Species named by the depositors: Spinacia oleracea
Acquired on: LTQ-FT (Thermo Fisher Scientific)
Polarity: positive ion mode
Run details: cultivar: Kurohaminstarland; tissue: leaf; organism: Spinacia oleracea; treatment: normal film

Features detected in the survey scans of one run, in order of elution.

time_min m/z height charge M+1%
18.92 819.221 3.6e4 1 44
18.95 1029.380 6.5e4 3 160
18.98 648.254 8.0e4 1 28
18.98 631.228 6.6e4 1 25
19.01 1118.727 3.4e4 1 64
19.16 698.044 3.7e4 - -
19.19 598.468 4.0e4 - -
19.19 614.263 3.3e4 - -
19.22 1043.057 1.1e6 3 185
19.22 521.860 8.0e4 - -
19.22 521.692 7.9e4 3 65
19.22 594.697 4.7e4 - -
19.22 691.036 4.4e4 - -
19.22 347.808 4.2e4 - -
19.22 614.251 4.2e4 - -
19.22 347.919 4.0e4 - -
19.22 594.897 3.6e4 - -
19.22 552.828 3.5e4 - -
19.22 521.525 3.4e4 - -
19.25 1231.807 4.2e4 - -
19.25 751.247 3.7e4 1 33
19.25 594.496 3.5e4 - -
19.28 565.250 1.2e5 1 25
19.28 965.282 7.4e4 1 48
19.34 1127.313 2.2e5 1 53
19.34 833.237 5.2e4 - -
19.37 563.234 4.0e4 1 29
19.37 374.145 3.3e4 - -
19.47 235.181 1.3e5 - -
19.47 1024.382 3.7e4 3 111
19.59 609.219 4.0e4 1 34
19.62 1001.376 5.9e4 3 155
19.65 469.192 1.1e5 1 17
19.65 660.002 6.3e4 - -
19.65 659.835 5.2e4 3 93
19.65 791.801 4.6e4 - -
19.65 759.200 3.5e4 - -
19.65 792.002 3.3e4 - -
19.68 1019.381 1.7e5 3 156
19.71 963.362 8.7e4 3 116
19.75 691.093 3.3e4 - -
19.75 491.348 3.3e4 - -
19.78 789.209 5.0e6 1 31
19.78 982.368 4.8e5 3 156
19.78 394.604 2.0e5 - -
19.78 235.181 1.2e5 - -
19.78 1246.106 9.6e4 - -
19.78 1245.105 9.5e4 3 159
19.78 263.076 8.9e4 - -
19.78 394.612 5.0e4 - -
19.78 1473.053 4.9e4 2 155
19.78 395.106 4.4e4 - -
19.78 657.168 3.6e4 - -
19.81 981.370 9.6e4 3 209
19.81 614.294 5.3e4 - -
19.81 691.081 5.1e4 - -
19.81 789.796 4.5e4 - -
19.81 552.870 4.5e4 - -
19.81 394.906 3.5e4 - -
19.81 921.423 3.5e4 - -
19.84 1263.111 9.1e4 3 189
19.84 691.069 6.2e4 - -
19.84 552.858 5.0e4 - -
19.84 613.272 4.0e4 - -
19.84 707.071 3.8e4 - -
19.84 1382.094 3.8e4 - -
19.84 425.278 3.6e4 - -
19.87 1000.374 1.6e6 3 154
19.87 500.352 1.0e5 3 54
19.87 500.185 6.9e4 3 145
19.87 614.282 6.3e4 - -
19.87 789.785 4.8e4 - -
19.87 707.371 4.2e4 - -
19.87 502.598 3.8e4 - -
19.87 394.899 3.7e4 - -
19.87 1006.052 3.6e4 3 131
19.87 333.580 3.3e4 - -
19.93 701.288 3.9e4 - -
19.96 995.269 1.2e5 1 43
20.03 1141.328 3.8e5 1 52
20.03 776.900 7.5e4 2 103
20.03 863.111 4.6e4 3 112
20.03 387.202 4.6e4 - -
20.03 970.998 3.4e4 - -
20.06 706.547 1.2e5 - -
20.06 647.752 1.1e5 - -
20.06 706.638 1.0e5 - -
20.06 777.201 1.0e5 - -
20.06 706.729 8.8e4 - -
20.06 647.668 8.8e4 3 69
20.06 706.911 4.8e4 - -
20.06 863.333 4.7e4 - -
20.06 707.002 4.4e4 1 21
20.06 648.086 3.2e4 1 23
20.10 706.456 1.0e5 - -
20.10 777.101 9.5e4 - -
20.10 647.835 9.4e4 - -
20.10 777.000 8.2e4 - -
20.10 706.364 7.7e4 - -
20.10 863.222 6.0e4 - -
20.10 647.585 4.8e4 3 134
20.10 863.555 4.4e4 - -
20.10 971.123 3.7e4 - -
20.10 777.501 3.7e4 - -
20.10 647.501 3.4e4 - -
20.10 776.800 3.4e4 - -
20.13 777.301 8.7e4 - -
20.13 1005.715 7.9e4 3 178
20.13 706.820 5.1e4 - -
20.13 863.666 3.4e4 - -
20.16 235.181 1.3e5 - -
20.22 563.234 4.7e5 1 26
20.22 580.261 4.8e4 - -
20.25 1009.285 1.1e5 1 46
20.34 649.613 1.0e5 - -
20.34 906.635 7.2e4 2 64
20.34 714.072 6.4e4 1 19
20.34 649.248 6.0e4 - -
20.34 906.384 5.9e4 2 90
20.34 595.395 3.9e4 - -
20.38 714.373 1.7e5 - -
20.38 714.273 1.4e5 - -
20.38 714.574 1.2e5 - -
20.38 714.473 1.2e5 - -
20.38 793.524 1.2e5 - -
20.38 649.430 1.1e5 - -
20.38 649.522 1.0e5 - -
20.38 714.173 9.6e4 2 50
20.38 649.704 9.1e4 - -
20.38 793.413 8.5e4 3 125
20.38 892.590 8.1e4 2 59
20.38 649.339 7.6e4 - -
20.38 793.859 6.6e4 - -
20.38 892.841 6.2e4 - -
20.38 892.465 6.1e4 2 94
20.38 892.716 5.9e4 - -
20.38 714.773 4.9e4 1 32
20.38 793.301 4.4e4 1 37
20.38 1020.245 3.2e4 - -
20.41 793.636 1.1e5 - -
20.41 649.795 6.4e4 - -
20.41 793.970 5.4e4 - -
20.41 503.250 3.3e4 - -
20.44 1171.339 8.9e4 1 59
20.44 1020.096 3.4e4 - -
20.53 773.216 3.1e5 1 34
20.53 863.372 4.2e4 - -
20.53 696.309 3.7e4 - -
20.63 431.192 4.7e4 - -
20.63 1395.471 4.3e4 - -
20.63 691.048 3.5e4 - -
20.63 589.194 3.5e4 - -
20.63 614.265 3.4e4 - -
20.66 803.224 1.3e7 1 29
20.66 267.748 3.8e5 - -
20.66 401.612 3.1e5 2 47
20.66 401.620 1.7e5 - -
20.66 671.185 1.3e5 1 29
20.66 268.083 6.7e4 - -
20.66 402.122 3.6e4 - -
20.66 347.077 3.4e4 - -
20.72 235.181 1.5e5 1 16
20.72 657.149 7.1e4 1 34
20.72 1459.393 4.4e4 1 83
20.76 657.167 1.9e6 1 26
20.76 328.583 5.2e4 - -
20.79 607.204 1.0e5 1 30
20.82 593.245 1.3e5 1 27
20.82 610.272 4.8e4 1 27
20.85 643.370 1.5e5 1 32
20.85 685.163 6.4e4 1 28
20.85 1141.328 4.1e4 1 46
20.93 1009.283 8.4e5 1 46
20.93 569.322 1.2e5 2 47
20.93 504.640 3.7e4 2 43
21.03 607.203 1.4e5 1 28
21.03 445.135 4.0e4 1 28
21.03 642.241 3.3e4 1 32
21.06 751.246 1.6e5 1 41
21.09 235.181 1.2e5 - -
21.09 651.251 1.0e5 1 34
21.09 633.240 9.6e4 1 26
21.09 668.278 3.8e4 1 31
21.13 467.159 1.1e5 1 18
21.31 681.261 2.7e5 1 26
21.31 519.208 9.4e4 1 23
21.31 698.288 7.7e4 1 33
21.31 884.900 3.4e4 2 77
21.31 884.649 3.3e4 2 79
21.35 1297.574 3.7e4 1 81
21.38 935.247 4.2e5 1 41
21.38 471.150 3.3e4 1 26
21.42 235.181 1.2e5 - -
21.45 1009.285 5.4e4 1 45
21.58 965.259 3.9e5 1 47
21.58 501.161 3.3e4 - -
21.61 765.225 3.7e4 1 35
21.64 633.240 7.4e4 1 27
21.64 699.179 3.8e4 - -
21.68 451.218 2.4e5 1 19
21.68 289.165 7.6e4 - -
21.68 468.245 7.1e4 1 18
21.71 935.246 7.3e5 1 44
21.71 649.235 5.1e4 1 28
21.71 467.622 3.7e4 2 34
21.75 627.157 3.5e4 - -
21.81 785.252 4.1e4 1 35
21.81 540.613 3.3e4 - -
21.84 840.258 5.0e4 1 29
21.87 235.181 1.4e5 - -
21.94 965.258 1.5e6 1 42
21.94 969.430 2.4e5 2 60
21.94 969.180 2.3e5 2 86
21.94 968.930 8.4e4 - -
21.94 482.627 7.7e4 - -
21.97 837.248 1.4e5 1 40
22.00 671.182 7.1e6 1 25
22.00 223.732 2.0e5 - -
22.00 335.591 1.9e5 2 20
22.00 1341.365 1.6e5 1 60
22.00 958.430 1.3e5 2 83
22.00 335.596 9.3e4 - -
22.00 691.038 3.4e4 - -
22.03 1319.416 6.5e4 1 63
22.03 958.179 6.1e4 2 182
22.03 614.268 3.3e4 - -
22.06 649.235 7.6e5 1 27
22.06 593.246 7.4e4 1 22
22.06 295.093 5.3e4 1 13
22.06 473.203 4.9e4 - -
22.09 666.263 1.3e5 1 30
22.09 937.168 1.1e5 1 18
22.09 936.918 8.6e4 2 99
22.09 937.669 5.6e4 - -
22.09 936.666 4.1e4 - -
22.15 926.417 2.4e5 - -
22.15 926.166 1.9e5 2 117
22.15 926.918 1.3e5 1 6
22.15 925.915 1.0e5 - -
22.15 1118.727 4.4e4 1 65
22.25 949.262 5.5e5 1 45
22.29 1215.402 4.3e4 1 45
22.32 1009.285 1.5e5 1 47
22.32 681.262 1.4e5 1 33
22.32 519.208 5.7e4 - -
22.32 698.288 5.1e4 1 25
22.35 979.273 5.1e5 1 44
22.35 481.317 5.0e5 1 26
22.35 445.295 2.2e5 1 27
22.35 463.306 1.2e5 1 29
22.35 631.225 4.7e4 1 26
22.49 949.261 1.2e6 1 41
22.49 474.630 5.2e4 2 36
22.49 649.236 4.6e4 1 25
22.52 841.353 5.2e4 1 50
22.56 810.918 1.8e5 - -
22.59 757.184 8.1e4 - -
22.59 811.420 7.9e4 - -
22.69 979.270 3.1e6 1 39
22.69 489.635 1.7e5 2 36
22.69 235.181 1.5e5 1 14
22.69 996.302 5.1e4 1 45
22.69 847.232 4.0e4 1 55
22.69 326.430 3.7e4 3 38
22.69 326.434 3.2e4 3 43
22.76 1281.580 6.2e4 1 69
22.76 451.164 3.3e4 - -
22.79 827.408 4.0e4 - -
22.82 841.352 3.0e5 1 45
22.82 1105.510 3.7e4 - -
22.89 495.114 2.0e5 1 23
22.91 252.087 6.4e4 1 10
22.91 609.219 3.5e4 1 37
22.95 803.204 3.1e5 1 39
22.95 455.192 7.6e4 1 25
23.01 457.207 1.0e5 1 27
23.01 380.033 5.7e4 1 19
23.01 965.259 3.8e4 - -
23.01 540.613 3.5e4 - -
23.04 699.179 4.2e4 - -
23.14 235.181 1.3e5 - -
23.17 833.215 7.8e5 1 37
23.17 416.606 3.4e4 - -
23.20 1091.495 7.0e4 1 62
23.27 839.336 2.2e5 1 43
23.33 235.181 1.3e5 - -
23.37 1281.578 6.3e5 1 73
23.37 1282.082 9.9e4 1 43
23.37 827.409 6.9e4 1 44
23.37 1135.521 4.3e4 1 78
23.37 1298.607 4.1e4 1 52
23.37 1119.527 3.8e4 1 48
23.40 589.193 6.6e5 1 26
23.40 695.365 6.8e4 1 41
23.40 519.333 4.0e4 1 30
23.44 1083.358 1.0e5 1 49
23.44 979.275 9.5e4 1 42
23.44 1149.536 9.2e4 1 67
23.44 933.312 8.0e4 1 47
23.44 1102.703 6.5e4 1 36
23.47 467.159 1.3e5 1 20
23.47 769.402 7.4e4 1 37
23.51 591.208 7.0e4 1 31
23.57 609.219 1.8e5 1 32
23.57 622.214 5.2e4 1 35
23.57 626.246 3.4e4 1 36
23.60 839.372 3.5e4 1 33
23.60 841.353 3.4e4 - -
23.66 1177.495 4.5e4 1 52
23.76 827.408 1.8e5 1 43
23.76 1119.526 1.2e5 1 64
23.76 973.467 5.7e4 1 53
23.76 592.204 4.0e4 1 32
23.76 1136.553 3.4e4 1 45
23.76 519.333 3.4e4 1 31
23.80 431.192 2.5e5 1 19
23.80 448.219 7.0e4 1 17
23.80 861.377 5.1e4 1 49
23.80 695.294 3.8e4 1 41
23.83 473.202 1.1e5 1 23
23.83 490.229 4.2e4 1 24
23.83 721.283 3.7e4 1 34
23.89 1251.568 3.0e5 1 60
23.89 695.365 6.5e4 1 38
23.89 455.192 4.8e4 - -
23.89 1268.594 4.1e4 1 35
23.92 291.098 3.6e5 1 13
23.92 235.181 1.3e5 1 17
23.92 581.189 4.3e4 - -
24.02 817.220 8.9e5 1 37
24.11 855.403 6.9e4 1 44
24.14 1118.727 4.3e4 1 60
24.17 235.181 1.2e5 - -
24.17 873.414 6.9e4 1 48
24.21 847.229 3.0e6 1 35
24.21 423.614 1.3e5 2 29
24.21 282.417 5.2e4 - -
24.21 1083.361 4.2e4 1 49
24.21 609.220 3.7e4 1 28
24.24 915.462 4.9e4 1 47
24.28 817.221 3.0e5 1 39
24.28 509.130 5.1e4 - -
24.34 540.614 3.6e4 - -
24.38 235.181 1.5e5 - -
24.38 509.093 5.8e4 1 24
24.41 677.283 8.4e4 1 27
24.44 592.204 6.3e4 1 26
24.47 979.449 3.8e4 2 87
24.63 1032.229 6.4e4 1 64
24.63 1015.201 5.6e4 1 57
24.63 677.136 4.5e4 1 35
24.63 485.109 3.6e4 1 26
24.67 694.163 1.2e5 1 31
24.67 655.152 6.1e4 1 29
24.67 823.174 4.3e4 1 36
24.67 853.387 3.4e4 1 61
24.70 947.347 3.6e4 1 53
24.74 847.231 9.0e4 1 44
24.77 1001.461 9.8e4 1 59
24.92 235.181 1.3e5 - -
24.95 913.481 4.4e4 1 50
24.95 455.353 3.9e4 - -
24.95 540.613 3.5e4 - -
24.95 781.439 3.2e4 - -
25.03 691.024 3.6e4 - -
25.06 523.097 1.8e5 1 30
25.06 1045.162 6.3e4 1 50
25.09 523.108 6.9e6 1 19
25.09 1045.212 1.1e6 1 48
25.09 261.554 2.2e5 - -
25.09 261.557 8.6e4 - -
25.09 522.603 4.2e4 - -
25.12 691.042 3.8e4 - -
25.12 614.262 3.6e4 - -
25.12 789.756 3.3e4 - -
25.14 174.372 7.9e4 3 38
25.23 679.299 8.2e4 1 33
25.23 677.283 3.5e4 1 32
25.31 540.613 4.2e4 1 16
25.45 1118.726 5.2e4 - -
25.47 451.164 3.6e4 1 21
25.53 755.335 3.8e4 1 33
25.55 679.298 8.5e5 1 34
25.58 235.181 1.3e5 - -
25.63 1119.730 3.2e4 - -
25.77 507.114 3.9e5 1 20
25.85 268.561 4.4e4 2 54
25.88 691.053 3.4e4 - -
25.91 1145.402 6.0e4 1 50
25.94 537.124 4.9e6 1 20
25.94 1073.242 1.4e6 1 46
25.94 268.562 1.9e5 - -
25.94 179.044 1.1e5 - -
25.94 536.619 6.0e4 1 10
25.94 268.565 5.9e4 - -
25.94 691.041 3.8e4 - -
25.94 552.836 3.5e4 - -
25.94 789.756 3.3e4 - -
26.09 677.283 3.9e5 1 37
26.09 572.265 5.0e4 1 25
